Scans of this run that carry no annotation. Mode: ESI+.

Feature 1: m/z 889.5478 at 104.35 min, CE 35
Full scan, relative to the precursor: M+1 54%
{551.335   44%, 552.368   10%, 610.264   6%, 611.366   100%, 612.328   23%, 861.657   16%, 862.669   7%}

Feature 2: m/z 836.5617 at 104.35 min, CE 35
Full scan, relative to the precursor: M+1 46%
{263.197   4%, 313.299   100%, 337.382   41%, 465.156   5%, 539.260   76%, 563.346   37%, 575.538   70%, 610.251   5%, 801.493   24%, 819.275   10%}

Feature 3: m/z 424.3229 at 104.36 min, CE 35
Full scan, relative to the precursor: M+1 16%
{297.215   5%, 311.285   5%, 363.319   56%, 364.299   29%, 373.414   7%, 375.304   85%, 391.299   100%, 392.322   57%, 395.343   10%, 396.423   4%, 405.473   13%, 406.393   12%}

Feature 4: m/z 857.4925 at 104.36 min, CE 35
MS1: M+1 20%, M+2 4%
{577.249   9%, 601.336   25%, 619.258   19%, 631.309   100%, 839.324   7%}

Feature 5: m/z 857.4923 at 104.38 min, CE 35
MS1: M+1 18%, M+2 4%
{393.326   7%, 577.431   12%, 595.385   10%, 601.247   25%, 619.221   15%, 631.398   100%}

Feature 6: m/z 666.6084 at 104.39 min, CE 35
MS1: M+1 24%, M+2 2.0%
{258.762   16%, 268.979   16%, 309.146   21%, 316.387   14%, 335.362   15%, 373.669   17%, 385.343   17%, 395.300   15%, 452.362   16%, 506.220   15%, 546.392   17%, 564.054   15%, 574.064   14%, 599.580   23%, 606.143   21%, 610.355   39%, 617.719   24%, 630.458   16%, 631.267   25%, 634.978   100%, 648.369   83%, 649.708   25%}

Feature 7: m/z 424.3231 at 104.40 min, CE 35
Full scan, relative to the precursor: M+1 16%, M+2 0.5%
{195.100   4%, 363.305   21%, 364.381   18%, 375.308   100%, 391.297   36%, 392.278   31%, 395.432   6%, 406.403   11%}

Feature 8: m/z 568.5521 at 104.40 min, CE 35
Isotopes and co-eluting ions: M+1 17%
{330.394   12%, 550.657   100%, 551.717   12%}

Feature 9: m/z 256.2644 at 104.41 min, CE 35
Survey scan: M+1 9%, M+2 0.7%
{73.939   5%, 80.971   4%, 82.993   8%, 85.001   5%, 87.988   100%, 94.863   7%, 97.001   8%, 99.989   7%, 101.959   91%, 106.970   5%, 110.951   4%, 116.033   46%, 121.020   5%, 130.059   28%, 144.134   19%, 158.102   16%, 172.158   15%, 186.176   18%, 200.171   12%, 214.232   9%}

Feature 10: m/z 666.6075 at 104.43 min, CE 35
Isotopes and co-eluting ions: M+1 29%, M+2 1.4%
{411.393   12%, 424.361   20%, 465.707   14%, 538.594   7%, 553.844   8%, 564.300   7%, 565.248   15%, 569.543   10%, 582.201   9%, 585.311   13%, 589.293   6%, 599.258   11%, 603.051   7%, 603.737   11%, 609.440   8%, 617.287   22%, 634.484   17%, 635.387   24%, 647.642   18%, 648.685   100%, 649.514   7%, 651.676   8%}

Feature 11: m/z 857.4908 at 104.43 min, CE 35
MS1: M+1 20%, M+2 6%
{577.210   12%, 595.225   12%, 601.384   21%, 619.281   20%, 631.382   100%, 673.245   5%, 838.929   8%, 839.714   8%}

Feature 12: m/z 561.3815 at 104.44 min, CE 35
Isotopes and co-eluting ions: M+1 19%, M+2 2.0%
{177.040   100%, 251.200   8%, 543.292   5%}

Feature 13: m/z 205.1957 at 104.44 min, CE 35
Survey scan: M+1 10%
{80.871   5%, 94.949   22%, 106.998   7%, 109.056   27%, 120.958   27%, 122.956   11%, 135.020   41%, 149.022   100%, 163.037   13%}

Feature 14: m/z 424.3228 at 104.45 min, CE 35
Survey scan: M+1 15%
{363.275   4%, 364.302   6%, 375.322   100%, 391.305   12%, 392.268   17%, 405.927   8%}

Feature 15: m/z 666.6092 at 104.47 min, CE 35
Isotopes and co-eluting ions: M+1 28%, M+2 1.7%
{313.049   7%, 345.310   6%, 378.228   6%, 387.312   8%, 402.224   6%, 451.107   6%, 464.060   7%, 480.483   6%, 481.502   7%, 494.188   6%, 512.188   9%, 514.417   9%, 534.477   6%, 550.537   6%, 560.904   10%, 588.585   7%, 607.493   11%, 610.446   6%, 617.560   27%, 634.400   26%, 648.529   100%, 649.297   16%}

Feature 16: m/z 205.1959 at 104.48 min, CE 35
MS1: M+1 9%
{81.002   6%, 95.001   19%, 107.024   7%, 108.941   26%, 120.994   26%, 122.958   12%, 135.088   42%, 149.018   100%, 162.992   12%}

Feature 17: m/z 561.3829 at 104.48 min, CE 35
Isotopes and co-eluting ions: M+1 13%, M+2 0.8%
{177.048   100%, 543.348   8%}

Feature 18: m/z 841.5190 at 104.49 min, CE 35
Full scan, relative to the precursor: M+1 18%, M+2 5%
{377.242   5%, 579.331   16%, 585.426   10%, 603.249   15%, 615.594   100%}

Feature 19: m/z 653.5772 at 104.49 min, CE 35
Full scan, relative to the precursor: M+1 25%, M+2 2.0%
{190.948   11%, 201.046   10%, 215.049   20%, 218.951   9%, 229.157   12%, 233.100   6%, 272.187   12%, 341.244   17%, 355.184   11%, 371.312   10%, 373.409   7%, 383.268   100%, 389.258   11%, 401.235   21%, 406.753   10%, 520.356   9%, 593.508   40%, 594.419   18%, 625.569   8%, 635.019   20%, 635.682   29%, 636.639   7%}

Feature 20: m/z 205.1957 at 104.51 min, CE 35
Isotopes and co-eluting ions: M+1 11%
{80.958   5%, 94.948   20%, 106.977   6%, 108.984   26%, 120.965   24%, 122.982   10%, 135.032   42%, 148.980   100%, 163.094   12%}

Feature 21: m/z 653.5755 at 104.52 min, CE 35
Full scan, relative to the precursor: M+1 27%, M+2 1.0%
{201.064   15%, 215.193   11%, 218.928   9%, 228.958   10%, 233.147   6%, 243.141   16%, 271.094   11%, 272.272   7%, 299.226   9%, 313.122   13%, 317.251   6%, 355.291   16%, 371.233   7%, 383.373   100%, 389.386   14%, 401.254   14%, 406.891   8%, 564.857   7%, 593.515   29%, 594.446   17%, 635.017   19%, 635.672   20%}

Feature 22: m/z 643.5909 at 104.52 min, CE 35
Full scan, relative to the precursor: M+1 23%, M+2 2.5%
{200.991   8%, 217.109   8%, 223.147   16%, 259.002   10%, 335.279   20%, 356.140   19%, 370.999   26%, 403.321   8%, 436.269   22%, 461.935   14%, 473.307   10%, 493.922   15%, 513.485   9%, 529.994   18%, 543.490   10%, 558.849   9%, 575.695   21%, 585.266   13%, 594.728   25%, 601.383   13%, 625.584   100%, 626.479   38%}

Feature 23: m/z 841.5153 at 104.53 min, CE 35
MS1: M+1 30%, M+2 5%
{377.359   9%, 579.348   16%, 585.458   7%, 603.429   22%, 615.609   100%}

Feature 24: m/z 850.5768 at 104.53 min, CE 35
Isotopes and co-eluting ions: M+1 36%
{266.178   6%, 287.317   6%, 313.293   24%, 465.384   9%, 490.430   5%, 539.211   66%, 543.036   5%, 563.330   100%, 575.620   36%, 587.517   10%, 612.535   8%, 624.312   79%, 636.503   7%, 669.125   5%, 675.575   4%, 722.489   5%, 751.118   7%, 790.981   6%, 801.489   35%, 831.813   14%, 832.477   19%, 833.449   6%}

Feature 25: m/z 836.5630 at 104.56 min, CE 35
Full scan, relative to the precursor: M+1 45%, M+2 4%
{313.322   100%, 337.342   26%, 539.401   78%, 563.271   44%, 575.508   63%, 801.596   20%, 819.332   11%}

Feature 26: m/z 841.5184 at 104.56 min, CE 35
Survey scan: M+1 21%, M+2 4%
{377.392   7%, 579.386   15%, 585.322   11%, 603.316   21%, 615.537   100%}

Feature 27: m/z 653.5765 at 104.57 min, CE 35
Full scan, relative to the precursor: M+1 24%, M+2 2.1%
{187.172   8%, 201.042   20%, 204.974   8%, 215.061   12%, 219.113   12%, 272.191   9%, 273.160   10%, 327.020   9%, 333.341   13%, 355.404   15%, 369.359   13%, 383.393   100%, 401.220   28%, 406.971   15%, 521.206   15%, 567.154   12%, 592.627   9%, 593.419   56%, 594.436   20%, 603.645   10%, 634.656   12%, 635.672   42%}

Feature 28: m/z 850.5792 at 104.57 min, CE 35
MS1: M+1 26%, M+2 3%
{312.730   7%, 313.385   40%, 337.257   14%, 351.978   12%, 355.215   24%, 458.666   8%, 519.871   8%, 539.109   61%, 539.795   6%, 563.399   100%, 575.632   39%, 624.397   66%, 629.668   6%, 636.480   17%, 776.074   5%, 783.560   6%, 788.437   5%, 789.729   12%, 801.427   35%, 831.379   8%, 832.510   24%, 833.422   13%}

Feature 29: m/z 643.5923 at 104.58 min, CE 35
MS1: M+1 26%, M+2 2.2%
{206.986   24%, 224.113   43%, 356.211   52%, 378.238   31%, 382.246   34%, 410.231   24%, 421.362   28%, 436.417   24%, 441.325   28%, 444.259   34%, 463.295   30%, 491.404   30%, 512.800   33%, 546.710   29%, 562.230   56%, 569.482   27%, 572.427   22%, 580.324   44%, 594.317   37%, 612.087   73%, 625.454   100%, 626.449   47%}

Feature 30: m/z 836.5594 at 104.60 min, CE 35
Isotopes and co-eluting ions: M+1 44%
{313.345   100%, 337.250   30%, 465.347   5%, 539.369   66%, 563.415   24%, 575.539   62%, 801.468   16%, 819.384   5%}

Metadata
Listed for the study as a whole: Petroselinum crispum, blank sample
Acquired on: LTQ-FT (Thermo Fisher Scientific)
This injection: organism: Petroselinum crispum; treatment: cultivation shelf grown; cultivar: Paramount; tissue: root
Study: LC-MS analysis of parsley
Accession: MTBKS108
